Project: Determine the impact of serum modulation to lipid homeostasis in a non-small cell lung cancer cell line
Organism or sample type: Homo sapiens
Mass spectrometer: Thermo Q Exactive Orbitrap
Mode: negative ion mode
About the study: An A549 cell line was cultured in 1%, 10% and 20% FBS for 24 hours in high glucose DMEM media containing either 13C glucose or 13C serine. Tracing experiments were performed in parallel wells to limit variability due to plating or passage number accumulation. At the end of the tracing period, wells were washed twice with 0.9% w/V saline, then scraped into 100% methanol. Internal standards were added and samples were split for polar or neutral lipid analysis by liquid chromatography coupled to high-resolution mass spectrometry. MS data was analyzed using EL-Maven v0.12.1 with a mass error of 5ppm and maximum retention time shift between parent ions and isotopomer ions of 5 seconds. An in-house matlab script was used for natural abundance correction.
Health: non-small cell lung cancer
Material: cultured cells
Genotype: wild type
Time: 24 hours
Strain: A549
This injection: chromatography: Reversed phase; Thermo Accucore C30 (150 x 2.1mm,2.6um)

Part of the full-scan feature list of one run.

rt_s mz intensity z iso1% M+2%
1094 672.501 1.9e6 1 40 10
1094 591.574 3.9e5 - - -
1095 858.495 3.3e5 - - -
1096 731.548 1.9e6 1 56 -
1096 752.529 1.0e6 1 44 19
1096 780.477 4.0e5 1 47 29
1096 722.518 4.1e7 1 46 14
1096 725.527 1.5e7 1 40 15
1096 735.561 5.1e6 1 41 107
1096 739.574 4.0e6 1 31 34
1096 733.554 3.7e6 1 46 -
1096 790.506 2.8e6 1 47 14
1096 729.541 1.1e6 1 49 -
1096 793.516 1.0e6 1 39 19
1096 803.550 3.2e5 1 48 102
1097 426.968 5.3e5 - - -
1098 786.571 5.4e5 1 47 -
1099 748.534 1.1e7 1 48 15
1099 751.544 4.9e6 1 39 23
1099 816.522 6.8e5 1 50 20
1099 859.616 2.8e5 - - -
1099 763.584 2.7e5 1 50 -
1099 766.570 2.8e6 1 42 10
1099 788.587 4.8e5 - - -
1099 854.599 4.7e5 - - -
1099 857.609 4.6e5 - - -
1099 819.533 3.0e5 1 45 26
1100 838.603 8.6e5 1 48 11
1100 815.597 5.2e5 1 37 -
1100 827.638 2.8e5 1 39 72
1100 812.587 1.2e6 1 53 14
1100 841.612 3.4e5 1 37 -
1101 878.599 5.4e5 1 59 -
1101 765.580 5.2e5 - - -
1101 777.622 2.7e5 - - -
1102 762.571 1.9e6 1 41 -
1103 793.617 3.3e6 1 58 92
1103 791.611 2.9e6 1 73 -
1103 781.576 2.4e6 1 51 29
1103 801.644 2.4e6 1 58 -
